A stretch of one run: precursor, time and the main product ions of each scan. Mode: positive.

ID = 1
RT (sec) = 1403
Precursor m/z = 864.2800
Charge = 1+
|Product m/z|rel. int.|
|-----|-----|
|207.0241|73|
|237.0734|999|
|238.0579|361|
|239.0664|269|
|311.1915|102|
|312.2020|56|
|313.1309|62|
|355.0853|98|
|371.1395|51|
|372.1382|67|
|373.1606|52|
|385.1033|55|
|445.1891|47|
|447.1029|47|
|459.2143|45|
|461.1501|51|
|609.2111|46|
|681.5608|50|
|804.7070|116|
|805.6690|278|
END

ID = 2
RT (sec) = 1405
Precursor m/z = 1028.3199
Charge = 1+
|Product m/z|rel. int.|
|-----|-----|
|223.0639|81|
|237.0794|999|
|238.0797|216|
|239.0759|152|
|311.0978|49|
END

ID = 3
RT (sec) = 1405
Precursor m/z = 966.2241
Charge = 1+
|Product m/z|rel. int.|
|-----|-----|
|147.0657|147|
|149.0448|843|
|167.0554|123|
|207.0321|50|
|221.0844|661|
|225.0430|266|
|239.0949|256|
|281.0513|209|
|285.0096|67|
|299.0616|188|
|341.0180|90|
|344.9772|65|
|355.0701|90|
|359.0287|95|
|400.9848|184|
|415.0371|69|
|418.9957|70|
|460.9517|318|
|475.0027|110|
|534.9698|506|
|594.9370|600|
|608.9893|75|
|668.9561|999|
|683.0073|50|
END

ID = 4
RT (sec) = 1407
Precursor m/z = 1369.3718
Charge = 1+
|Product m/z|rel. int.|
|-----|-----|
|281.0969|47|
|341.0574|94|
|355.1391|151|
|356.1341|136|
|357.1329|48|
|429.1925|414|
|430.1774|234|
|431.1592|201|
|445.1358|84|
|503.1351|94|
|504.3461|48|
|505.3286|79|
|677.4143|45|
|836.8198|80|
|893.1515|45|
|1095.7145|41|
|1119.4387|54|
|1132.8538|40|
|1145.2750|41|
|1233.2843|55|
|1249.8612|62|
|1280.3778|107|
|1281.3414|42|
|1285.1404|44|
|1318.2120|74|
|1333.2253|77|
|1334.5359|427|
|1335.3986|999|
|1337.2607|98|
|1338.1158|42|
|1352.2761|116|
END

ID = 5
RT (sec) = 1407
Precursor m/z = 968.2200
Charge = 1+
|Product m/z|rel. int.|
|-----|-----|
|147.0658|195|
|149.0449|999|
|150.0445|75|
|151.0416|109|
|167.0554|145|
|221.0843|649|
|222.0852|167|
|223.0806|113|
|225.0435|314|
|226.0461|75|
|237.0786|77|
|239.0950|262|
|281.0512|146|
|283.0503|59|
|285.0092|77|
|299.0632|145|
|344.9754|95|
|359.0244|72|
|400.9854|76|
|402.9809|84|
|460.9504|145|
|461.9571|116|
|462.9515|209|
|475.0052|69|
|534.9641|158|
|535.9717|144|
|536.9697|323|
|552.9664|51|
|594.9395|265|
|595.9376|164|
|596.9346|487|
|610.9869|81|
|668.9587|227|
|669.9560|294|
|670.9543|891|
|721.1096|49|
END

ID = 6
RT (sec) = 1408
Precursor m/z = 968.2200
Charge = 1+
|Product m/z|rel. int.|
|-----|-----|
|773.2559|41|
|847.2195|160|
|934.0931|64|
|935.2422|999|
|951.2094|478|
END

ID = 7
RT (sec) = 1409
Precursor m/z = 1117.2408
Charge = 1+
|Product m/z|rel. int.|
|-----|-----|
|804.9648|56|
|817.1931|44|
|818.1989|42|
|819.1129|181|
|833.0793|62|
|892.1206|107|
|893.0451|356|
|906.2332|97|
|907.1542|360|
|979.0942|65|
|980.2297|279|
|981.0799|999|
|993.8989|68|
|995.2167|471|
|1011.2063|430|
|1030.1373|49|
|1068.4774|205|
|1069.1841|975|
|1082.5668|43|
|1083.3446|272|
|1085.0223|379|
|1101.1605|259|
END

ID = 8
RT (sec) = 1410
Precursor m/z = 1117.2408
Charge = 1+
|Product m/z|rel. int.|
|-----|-----|
|817.2401|58|
|818.1340|113|
|832.2037|41|
|891.2132|67|
|892.1959|219|
|905.3855|66|
|906.2286|192|
|980.0984|999|
|980.8274|47|
|993.4380|71|
|994.2841|272|
|1009.2552|81|
|1010.3520|297|
|1029.3153|50|
|1067.2822|72|
|1068.4106|710|
|1081.2775|54|
|1082.3091|231|
|1083.5956|73|
|1084.3302|148|
|1100.2856|126|
END

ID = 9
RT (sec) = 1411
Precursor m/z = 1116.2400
|Product m/z|rel. int.|
|-----|-----|
|683.0729|42|
|757.1774|51|
|817.1348|126|
|891.1168|227|
|905.1538|344|
|979.1354|999|
|993.1899|468|
|1008.6372|126|
|1009.2938|450|
|1028.0725|76|
|1067.1471|867|
|1081.1953|386|
|1082.7449|77|
|1083.3491|156|
|1099.3827|87|
END

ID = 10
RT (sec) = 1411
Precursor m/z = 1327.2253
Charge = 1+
|Product m/z|rel. int.|
|-----|-----|
|939.1096|52|
|1027.2290|98|
|1101.1573|82|
|1114.5675|78|
|1115.2162|89|
|1187.9568|51|
|1189.0012|198|
|1189.6400|65|
|1203.2373|106|
|1204.4127|61|
|1205.1887|288|
|1220.2883|40|
|1221.1876|105|
|1275.7926|68|
|1277.0856|999|
|1277.7241|54|
|1292.5887|306|
|1293.2278|280|
END

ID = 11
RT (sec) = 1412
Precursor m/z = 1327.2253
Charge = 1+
|Product m/z|rel. int.|
|-----|-----|
|789.9843|40|
|1026.3414|67|
|1099.8302|341|
|1112.9722|66|
|1114.0844|290|
|1130.2648|91|
|1151.8163|40|
|1187.5543|111|
|1188.2365|717|
|1201.8121|201|
|1202.9551|94|
|1204.1233|355|
|1219.6821|161|
|1220.2874|302|
|1274.5750|46|
|1276.1171|999|
|1276.7843|150|
|1291.0134|161|
|1292.2460|833|
|1298.3070|49|
|1300.0216|48|
|1309.2593|46|
END

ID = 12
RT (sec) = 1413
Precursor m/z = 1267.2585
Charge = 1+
|Product m/z|rel. int.|
|-----|-----|
|835.8410|52|
|967.0789|45|
|1031.2927|51|
|1040.6476|119|
|1041.2687|105|
|1055.1432|142|
|1126.9822|50|
|1128.3436|123|
|1129.2186|251|
|1142.1730|45|
|1143.2115|133|
|1144.8647|104|
|1161.1094|56|
|1208.3105|41|
|1217.2313|999|
|1232.3007|98|
|1233.3141|864|
END

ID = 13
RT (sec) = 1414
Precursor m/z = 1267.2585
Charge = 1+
|Product m/z|rel. int.|
|-----|-----|
|952.1636|74|
|1040.0861|188|
|1052.9366|87|
|1054.1565|85|
|1127.7964|139|
|1128.4287|249|
|1141.3823|71|
|1142.3917|210|
|1144.2961|93|
|1160.0118|139|
|1174.0609|43|
|1179.0229|56|
|1216.1696|999|
|1230.9375|53|
|1232.3351|814|
|1233.2609|52|
END

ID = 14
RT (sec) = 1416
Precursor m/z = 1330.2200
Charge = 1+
|Product m/z|rel. int.|
|-----|-----|
|504.9713|43|
|574.2809|47|
|836.0010|77|
|849.7391|54|
|876.9609|48|
|925.9604|70|
|967.0479|72|
|991.6304|59|
|1027.9657|52|
|1029.0372|205|
|1101.1172|46|
|1102.1213|74|
|1103.1967|323|
|1114.9344|112|
|1116.0564|42|
|1117.2201|303|
|1130.5676|46|
|1163.1610|42|
|1189.0197|293|
|1191.0691|973|
|1203.9862|50|
|1205.3557|166|
|1207.0172|999|
|1207.6526|42|
|1221.5497|134|
|1222.7040|202|
|1223.3757|424|
|1241.9353|57|
|1244.8228|45|
|1277.6339|66|
|1279.2678|736|
|1294.7073|454|
|1295.3202|200|
|1296.7218|44|
|1298.2651|82|
|1311.8455|55|
END

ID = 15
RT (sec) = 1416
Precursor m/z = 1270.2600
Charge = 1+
|Product m/z|rel. int.|
|-----|-----|
|835.8947|68|
|969.2425|44|
|1057.3219|62|
|1131.2076|324|
|1139.8649|54|
|1142.1312|46|
|1145.1567|163|
|1163.0890|47|
|1218.1104|99|
|1219.2583|999|
|1220.1359|68|
|1235.2277|736|
END

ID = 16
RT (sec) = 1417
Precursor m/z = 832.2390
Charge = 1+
|Product m/z|rel. int.|
|-----|-----|
|147.0657|53|
|149.0449|307|
|167.0555|50|
|221.0844|446|
|225.0430|178|
|239.0950|164|
|266.9992|77|
|281.0512|428|
|285.0097|228|
|299.0619|364|
|326.9661|49|
|341.0178|229|
|344.9767|85|
|355.0702|999|
|359.0286|213|
|400.9846|125|
|415.0370|244|
|418.9950|43|
|429.0888|55|
END

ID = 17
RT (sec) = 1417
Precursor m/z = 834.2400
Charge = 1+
|Product m/z|rel. int.|
|-----|-----|
|147.0657|101|
|149.0449|542|
|167.0554|87|
|221.0844|669|
|222.0851|152|
|223.0806|133|
|225.0431|272|
|239.0950|221|
|240.0959|70|
|241.0912|64|
|266.9989|90|
|281.0511|505|
|282.0516|201|
|283.0485|191|
|285.0096|305|
|286.0103|91|
|287.0069|90|
|299.0617|461|
|300.0620|149|
|301.0589|181|
|341.0174|208|
|342.0186|116|
|343.0157|158|
|344.9760|93|
|355.0702|999|
|356.0706|511|
|357.0677|720|
|359.0287|227|
|360.0291|101|
|361.0260|142|
|400.9843|93|
|401.9836|70|
|402.9832|103|
|415.0369|194|
|416.0378|116|
|417.0353|197|
END

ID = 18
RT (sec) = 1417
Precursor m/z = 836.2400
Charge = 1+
|Product m/z|rel. int.|
|-----|-----|
|146.9819|115|
|149.0448|361|
|150.0437|68|
|151.0416|104|
|221.0845|331|
|222.0855|146|
|223.0807|209|
|225.0431|125|
|227.0396|101|
|239.0953|124|
|241.0917|77|
|281.0512|227|
|282.0515|156|
|283.0485|205|
|284.0486|69|
|285.0093|156|
|287.0061|113|
|299.0621|215|
|300.0629|140|
|301.0590|238|
|341.0179|70|
|342.0182|70|
|343.0159|152|
|355.0701|421|
|356.0708|365|
|357.0675|657|
|358.0682|250|
|359.0638|179|
|360.0300|88|
|361.0262|150|
|402.9832|84|
|417.0357|154|
|418.0333|66|
|652.6009|999|
|653.6062|130|
|776.5941|347|
END

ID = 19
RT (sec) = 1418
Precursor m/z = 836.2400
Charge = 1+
|Product m/z|rel. int.|
|-----|-----|
|267.0087|63|
|269.0052|58|
|281.0390|142|
|282.0813|112|
|283.0493|168|
|284.0316|53|
|285.0261|56|
|299.0688|43|
|343.0195|47|
|355.1232|565|
|356.0873|493|
|357.1036|999|
|358.0924|372|
|359.0650|284|
|430.0914|60|
|431.1194|141|
|432.1368|68|
|433.0991|57|
|504.1541|55|
|505.1127|158|
|506.1395|101|
|507.1211|92|
|581.1253|44|
|776.6996|608|
|777.6871|234|
|819.3358|85|
END

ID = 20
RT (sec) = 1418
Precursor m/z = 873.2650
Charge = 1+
|Product m/z|rel. int.|
|-----|-----|
|507.2208|87|
|584.3563|43|
|601.5732|63|
|645.7276|61|
|669.7402|46|
|688.9651|50|
|689.7225|100|
|690.8428|103|
|731.8070|613|
|732.7379|442|
|757.2105|42|
|774.1208|45|
|788.4672|44|
|812.8157|97|
|813.7614|999|
|814.7879|485|
|829.7171|888|
|830.6728|372|
|837.9419|47|
|839.0926|56|
|854.8929|109|
|855.7733|137|
|856.8918|90|
|858.9752|48|
END

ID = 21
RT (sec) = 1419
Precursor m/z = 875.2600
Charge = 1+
|Product m/z|rel. int.|
|-----|-----|
|237.2274|190|
|281.1015|540|
|323.3520|217|
|324.3826|255|
|355.1104|187|
|386.3724|302|
|417.4537|678|
|508.7638|461|
|515.4390|201|
|520.3792|356|
|537.3658|192|
|575.7695|505|
|589.5804|302|
|590.3282|243|
|593.3987|241|
|599.6323|219|
|601.5808|250|
|603.6298|688|
|659.6891|721|
|660.6450|470|
|669.5515|682|
|681.8058|210|
|692.7269|402|
|699.7063|377|
|702.9725|320|
|717.1887|566|
|720.6694|650|
|762.5249|860|
|771.4428|216|
|816.0334|819|
|816.9335|999|
|826.7249|484|
|831.8044|363|
|839.7769|443|
|857.5496|692|
|861.0142|386|
END

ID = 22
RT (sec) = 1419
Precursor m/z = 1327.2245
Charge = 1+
|Product m/z|rel. int.|
|-----|-----|
|597.8485|97|
|779.3325|80|
|795.6458|93|
|821.5198|50|
|952.0588|47|
|1025.0066|45|
|1027.1147|90|
|1089.8773|48|
|1100.3871|51|
|1101.2279|300|
|1103.5403|40|
|1113.0024|58|
|1113.8804|53|
|1115.2794|51|
|1117.1482|61|
|1135.8740|53|
|1174.9784|40|
|1186.4640|67|
|1188.3842|341|
|1189.1189|608|
|1200.5764|51|
|1202.2489|46|
|1203.1980|292|
|1205.1509|505|
|1220.7084|250|
|1221.3612|380|
|1238.9729|46|
|1272.7440|60|
|1276.4528|278|
|1277.2247|735|
|1278.1394|82|
|1291.8573|150|
|1293.2108|999|
|1310.1742|43|
|1327.2325|69|
END

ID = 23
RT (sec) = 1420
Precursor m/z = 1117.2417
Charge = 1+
|Product m/z|rel. int.|
|-----|-----|
|519.3696|53|
|597.6038|59|
|664.0588|53|
|698.3582|58|
|806.1047|70|
|820.1164|116|
|838.8860|59|
|875.6429|106|
|893.1853|64|
|907.3449|93|
|910.5400|56|
|915.8777|79|
|942.3680|65|
|956.0793|164|
|959.6994|58|
|981.2728|142|
|986.0094|79|
|994.6893|548|
|995.3960|585|
|1009.9269|134|
|1011.1044|886|
|1012.0067|80|
|1030.2643|141|
|1037.1328|75|
|1055.8447|68|
|1059.9901|74|
|1069.1917|251|
|1074.9506|65|
|1076.0051|75|
|1083.3387|999|
|1085.1741|72|
|1099.0552|59|
|1100.1089|135|
|1101.0565|260|
|1102.0737|61|
|1108.7502|58|
END

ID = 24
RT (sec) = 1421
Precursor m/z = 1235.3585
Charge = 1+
|Product m/z|rel. int.|
|-----|-----|
|268.9317|161|
|270.0406|66|
|281.2353|83|
|284.9885|74|
|341.1251|199|
|355.0889|447|
|358.9258|138|
|401.4944|66|
|415.1586|63|
|423.2155|68|
|429.1033|567|
|429.9490|75|
|431.2552|75|
|503.2196|126|
|505.3841|90|
|609.5466|130|
|726.3370|97|
|829.6750|174|
|838.1685|99|
|919.4426|70|
|951.3456|110|
|1037.6263|185|
|1054.4004|59|
|1060.2576|80|
|1065.0923|87|
|1113.4711|551|
|1132.3905|84|
|1146.9385|176|
|1148.1373|76|
|1153.0586|61|
|1177.3413|126|
|1186.2245|219|
|1187.4873|999|
|1201.8722|263|
|1218.4094|98|
|1219.2227|164|
END

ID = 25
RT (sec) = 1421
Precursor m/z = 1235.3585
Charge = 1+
|Product m/z|rel. int.|
|-----|-----|
|267.1156|85|
|281.1322|179|
|300.2814|95|
|342.1792|169|
|355.0571|490|
|356.2296|358|
|416.1329|84|
|429.2015|453|
|430.1653|637|
|445.5005|105|
|456.8178|137|
|503.2485|999|
|504.3660|151|
|519.3268|119|
|578.1509|62|
|755.5001|71|
|823.9194|94|
|825.6028|213|
|828.1674|155|
|835.8367|90|
|837.8072|102|
|978.0892|116|
|1042.6897|88|
|1057.4250|86|
|1126.0621|100|
|1131.3080|247|
|1146.0150|139|
|1147.2845|199|
|1150.5276|75|
|1170.3654|55|
|1185.1440|419|
|1186.0162|308|
|1186.6343|704|
|1199.4840|275|
|1200.5662|231|
|1217.0214|236|
END

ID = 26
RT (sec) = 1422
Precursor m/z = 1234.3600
|Product m/z|rel. int.|
|-----|-----|
|281.0474|140|
|341.1764|171|
|355.1644|577|
|429.2216|418|
|445.3749|40|
|503.1763|237|
|602.2654|65|
|724.7817|87|
|778.6952|57|
|820.2346|48|
|827.7462|60|
|837.9689|48|
|924.1537|63|
|944.0284|76|
|947.3508|147|
|968.3737|43|
|976.9216|49|
|1041.7366|73|
|1056.4865|43|
|1143.6344|60|
|1146.4893|40|
|1156.9362|44|
|1168.7645|65|
|1183.8754|160|
|1185.1886|999|
|1186.0353|119|
|1198.8068|110|
|1199.5573|209|
|1215.9899|85|
|1217.8080|72|
|1218.4524|68|
|1219.9877|41|
END

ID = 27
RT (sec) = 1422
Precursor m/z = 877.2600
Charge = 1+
|Product m/z|rel. int.|
|-----|-----|
|269.1157|108|
|283.1940|303|
|289.0193|119|
|310.3314|107|
|342.0787|107|
|399.1855|178|
|401.0750|311|
|402.4105|116|
|417.4219|175|
|444.9394|151|
|535.0358|202|
|559.2576|115|
|576.4044|224|
|577.7107|474|
|595.1522|336|
|625.8430|157|
|633.3678|141|
|664.3563|126|
|694.0248|156|
|694.6586|401|
|702.6121|133|
|711.5986|112|
|735.6199|961|
|736.7234|378|
|747.3661|224|
|788.9640|999|
|790.0346|202|
|816.7806|271|
|817.8283|430|
|818.6859|724|
|833.1382|154|
|834.7778|133|
|837.7800|617|
|840.8514|167|
|842.7329|134|
|846.6980|146|
END

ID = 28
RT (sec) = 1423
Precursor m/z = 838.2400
|Product m/z|rel. int.|
|-----|-----|
|146.9818|115|
|357.0682|76|
|358.0678|53|
|359.0650|55|
|654.6156|712|
|655.6216|61|
|778.6080|999|
|779.6143|108|
END

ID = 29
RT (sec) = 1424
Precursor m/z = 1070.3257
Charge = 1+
|Product m/z|rel. int.|
|-----|-----|
|281.0522|55|
|285.0067|64|
|299.0608|41|
|341.0218|63|
|355.0701|151|
|359.0283|49|
|900.4570|61|
|901.4597|207|
|902.4659|40|
|956.5190|290|
|957.5256|999|
|958.5283|162|
|982.8618|44|
|1013.5974|115|
END

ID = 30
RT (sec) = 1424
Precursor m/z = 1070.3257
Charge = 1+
|Product m/z|rel. int.|
|-----|-----|
|266.9275|57|
|281.0917|93|
|284.9940|42|
|325.0446|69|
|341.0334|183|
|355.0341|292|
|371.0891|349|
|429.0650|217|
|445.0888|360|
|503.1087|70|
|519.1755|73|
|956.7307|41|
|957.6411|98|
|1012.7877|149|
|1013.6857|999|
|1014.6398|243|
|1054.1545|55|
END

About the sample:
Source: Homo sapiens
Acquired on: LTQ Orbitrap Velos
Study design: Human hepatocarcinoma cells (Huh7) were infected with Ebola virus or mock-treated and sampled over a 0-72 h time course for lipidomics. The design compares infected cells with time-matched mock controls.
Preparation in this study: Lipids extracted from cell monolayers by chloroform/methanol (MPLEx); lipid phase analysed by LC-MS/MS on an LTQ Orbitrap Velos, positive mode.
Treatment: mock infection (no virus)
Extract: chloroform/methanol lipid phase (MPLEx)
Material: hepatocarcinoma cell line cells
Time: 8 h
Method: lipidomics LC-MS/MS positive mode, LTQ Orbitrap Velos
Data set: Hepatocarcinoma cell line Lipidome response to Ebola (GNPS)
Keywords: omics, lipidomics, Ebola
Accession: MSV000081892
